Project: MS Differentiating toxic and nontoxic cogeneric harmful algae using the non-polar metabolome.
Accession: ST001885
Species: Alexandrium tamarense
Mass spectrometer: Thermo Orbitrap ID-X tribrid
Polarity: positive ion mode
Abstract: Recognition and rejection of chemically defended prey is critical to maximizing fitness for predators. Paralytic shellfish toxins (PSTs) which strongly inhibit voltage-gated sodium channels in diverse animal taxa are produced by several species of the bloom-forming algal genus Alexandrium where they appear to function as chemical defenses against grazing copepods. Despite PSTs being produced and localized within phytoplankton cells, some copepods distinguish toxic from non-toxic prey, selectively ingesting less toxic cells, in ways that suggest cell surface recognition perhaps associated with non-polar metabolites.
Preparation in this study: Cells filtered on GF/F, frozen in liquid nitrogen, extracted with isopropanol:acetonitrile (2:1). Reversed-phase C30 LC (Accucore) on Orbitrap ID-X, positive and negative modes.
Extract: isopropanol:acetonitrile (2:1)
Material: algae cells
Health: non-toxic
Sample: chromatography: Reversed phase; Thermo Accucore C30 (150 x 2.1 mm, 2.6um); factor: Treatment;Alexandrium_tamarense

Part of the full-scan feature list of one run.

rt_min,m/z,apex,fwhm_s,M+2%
8.10,1519.382,3.3e5,2,88
8.10,1524.338,3.0e5,2,-
8.11,523.472,4.1e5,7,-
8.11,992.864,3.2e5,4,-
8.12,1456.257,1.1e6,3,45
8.12,1482.272,1.1e6,2,53
8.13,1477.317,2.5e6,3,48
8.13,1451.302,1.9e6,3,60
8.13,1597.428,4.0e5,2,-
8.13,928.775,3.5e5,3,-
8.15,905.836,2.7e6,5,-
8.15,742.674,2.2e6,6,-
8.15,686.600,6.0e5,4,-
8.15,1062.870,4.3e5,6,-
8.15,944.770,4.1e5,4,-
8.15,1681.411,3.1e5,3,80
8.15,1553.349,2.9e5,6,-
8.16,1529.348,2.1e6,4,61
8.16,1534.304,6.6e5,4,-
8.16,722.560,5.2e5,6,-
8.16,1004.776,3.2e5,6,-
8.16,1003.773,2.8e5,7,-
8.16,893.682,2.8e5,5,-
8.17,726.643,2.1e6,4,77
8.17,1090.904,1.5e6,4,32
8.17,1579.364,7.5e5,4,58
8.17,1623.444,4.9e5,4,93
8.17,1404.150,4.5e5,5,-
8.17,1536.310,4.2e5,5,-
8.17,413.308,4.2e5,5,-
8.17,1142.923,3.3e5,4,-
8.17,1074.849,2.5e6,4,29
8.17,1508.288,2.1e6,4,69
8.17,741.654,1.4e6,4,-
8.17,848.770,9.8e5,4,29
8.17,1119.914,9.6e5,4,-
8.17,1068.895,6.9e5,4,-
8.17,1053.788,6.8e5,6,-
8.17,1731.425,6.4e5,2,77
8.17,1118.911,5.9e5,4,-
8.17,1086.870,5.8e5,4,-
8.17,876.802,3.8e5,4,-
8.17,1116.914,3.3e5,7,-
8.17,1851.231,3.1e5,6,-
8.17,1687.370,3.0e5,3,-
8.18,825.694,2.2e6,7,18
8.18,721.557,1.4e6,5,-
8.18,173.449,1.2e6,4,-
8.18,743.678,9.1e5,6,-
8.18,714.643,8.2e5,4,-
8.18,1095.860,7.4e5,7,-
8.18,1164.917,6.6e5,12,-
8.18,729.645,5.3e5,6,-
8.18,1132.927,4.5e5,7,-
8.18,773.570,4.1e5,6,-
8.18,1083.914,3.1e5,6,-
8.19,1558.082,5.1e5,4,-
8.19,361.222,5.1e5,6,-
8.19,1662.501,3.5e5,3,109
8.20,1202.911,6.1e5,3,46
8.20,1822.497,4.8e5,4,-
8.20,708.592,4.4e5,6,-
8.20,934.786,3.4e5,6,-
8.20,729.635,3.3e5,6,-
8.21,1628.059,1.4e6,3,-
8.21,1089.889,1.1e6,8,-
8.21,1627.056,8.3e5,3,-
8.21,1114.901,7.9e5,4,-
8.21,1584.098,5.4e5,4,94
8.21,1214.933,4.8e5,8,-
8.21,1139.904,3.5e5,2,-
8.22,1794.486,1.4e6,4,-
8.22,1555.364,8.8e5,4,69
8.22,1560.320,7.0e5,3,45
8.23,1535.307,6.1e5,8,-
8.23,1610.335,3.0e5,4,-
8.24,904.776,1.8e6,4,22
8.24,972.802,9.5e5,4,-
8.24,1605.380,5.3e5,3,-
8.24,1024.869,4.8e5,3,-
8.24,952.823,4.4e5,3,-
8.24,1866.562,3.1e5,2,-
8.25,900.802,1.7e6,6,-
8.25,1190.932,1.1e6,9,-
8.25,1088.885,8.9e5,9,-
8.25,888.802,5.7e5,6,-
8.25,1166.932,5.6e5,10,-
8.25,1783.477,5.5e5,7,-
8.25,1126.880,5.4e5,3,-
8.25,911.790,3.4e5,7,-
8.25,1646.279,3.1e5,6,-
8.26,1680.432,8.4e5,5,77
8.26,928.833,6.4e5,6,-
8.26,1706.446,6.0e5,5,95
8.26,1759.472,4.2e5,4,-
8.26,995.729,4.1e5,6,-
8.26,1649.458,3.6e5,3,-
8.27,950.817,2.4e6,6,-
8.27,1701.491,2.1e6,4,91
8.27,1827.538,1.7e6,4,86
8.27,1756.462,1.7e6,5,55
8.27,902.817,1.4e6,5,-
8.27,978.848,1.3e6,4,-
8.27,1833.497,6.9e5,5,-
8.27,856.776,5.2e5,4,-
8.27,1579.364,4.8e5,6,68
8.27,574.491,4.6e5,3,-
8.27,577.519,4.1e5,5,-
8.27,1854.558,3.0e5,6,-
8.28,875.790,2.5e6,6,9
8.28,951.820,2.4e6,6,-
8.28,551.503,9.0e5,4,-
8.28,910.786,7.7e5,6,-
8.28,573.488,7.1e5,4,-
8.28,919.698,5.0e5,4,-
8.28,964.833,4.6e5,6,-
8.28,937.797,4.1e5,6,-
8.28,876.782,3.6e5,6,-
8.28,1675.475,3.0e6,4,72
8.28,1780.462,1.4e6,5,79
8.28,1140.917,1.2e6,8,-
8.28,1806.478,9.7e5,4,107
8.28,173.449,7.9e5,4,-
8.28,808.739,6.4e5,10,-
8.28,887.781,5.1e5,4,-
8.28,867.684,4.7e5,7,-
8.28,914.817,3.0e5,4,-
8.29,870.755,2.0e6,4,-
8.29,1730.447,1.9e6,5,69
8.29,969.713,8.3e5,4,-
8.29,943.715,6.0e5,6,-
8.29,372.319,4.6e5,12,-
8.29,1832.493,4.0e5,6,-
8.29,782.724,3.2e5,8,-
8.29,1647.282,2.7e5,6,-
8.30,1152.895,2.6e6,4,31
8.31,1216.948,6.2e5,7,-
8.31,809.743,3.7e5,8,-
8.31,908.807,3.2e5,4,-
8.31,361.222,3.1e5,3,-
8.32,925.805,2.2e6,3,-
8.32,917.700,7.0e5,6,-
8.32,938.817,6.4e5,3,-
8.32,1051.852,4.7e5,4,-
8.32,1735.518,4.2e5,3,104
8.32,1599.116,3.4e5,3,-
8.32,930.751,3.2e5,7,-
8.33,415.212,3.0e5,2,-
8.33,1897.514,3.0e5,3,66
8.35,479.392,1.7e6,10,-
8.35,1869.505,1.2e6,4,-
8.35,1192.948,1.0e6,8,39
8.35,834.755,7.1e5,6,-
8.36,979.773,8.6e5,4,24
8.36,998.817,7.8e5,4,-
8.36,1868.504,6.6e5,5,-
8.36,1044.896,5.7e5,4,23
8.36,1058.911,4.4e5,3,43
8.36,1168.947,4.0e5,4,-
8.36,1198.906,3.5e5,7,-
8.36,1219.966,3.1e5,3,22
8.37,953.757,2.0e6,4,25
8.37,1018.880,1.2e6,4,22
8.37,1032.896,8.0e5,5,29
8.37,1242.964,3.2e5,8,-
8.38,1142.932,8.4e5,6,32
8.39,1197.903,3.4e5,7,-
8.39,1147.887,3.3e5,6,-
8.40,413.266,1.5e6,7,5
8.41,929.757,1.1e6,3,24
8.41,1005.788,9.8e5,3,24
8.41,994.880,7.1e5,4,26
8.41,301.141,5.1e5,7,-
8.41,1095.856,5.0e5,10,-
8.41,1008.896,4.8e5,3,29
8.41,1126.880,4.3e5,4,36
8.41,732.600,3.8e5,3,-
8.41,1084.927,3.6e5,4,31
8.41,1160.979,2.8e5,6,35
8.41,952.833,2.8e5,4,-
8.42,877.726,9.6e5,4,21
8.42,903.742,9.4e5,4,19
8.42,942.849,8.0e5,3,-
8.42,968.864,6.3e5,3,-
8.42,982.880,4.5e5,4,28
8.42,1070.911,4.2e5,4,32
8.43,1145.872,3.8e5,4,-
8.43,957.868,3.3e5,4,-
8.46,860.770,5.7e5,15,16
8.46,859.715,4.6e5,4,25
8.46,844.687,4.2e5,5,-
8.47,854.760,3.0e6,4,22
8.47,1653.491,1.6e6,6,75
8.47,876.802,9.2e5,4,-
8.47,1658.446,8.9e5,6,74
8.47,864.802,7.4e5,5,-
8.47,895.697,7.0e5,4,18
8.47,1217.987,4.3e5,6,-
8.47,804.744,3.7e5,5,-
8.47,173.448,3.5e5,9,-
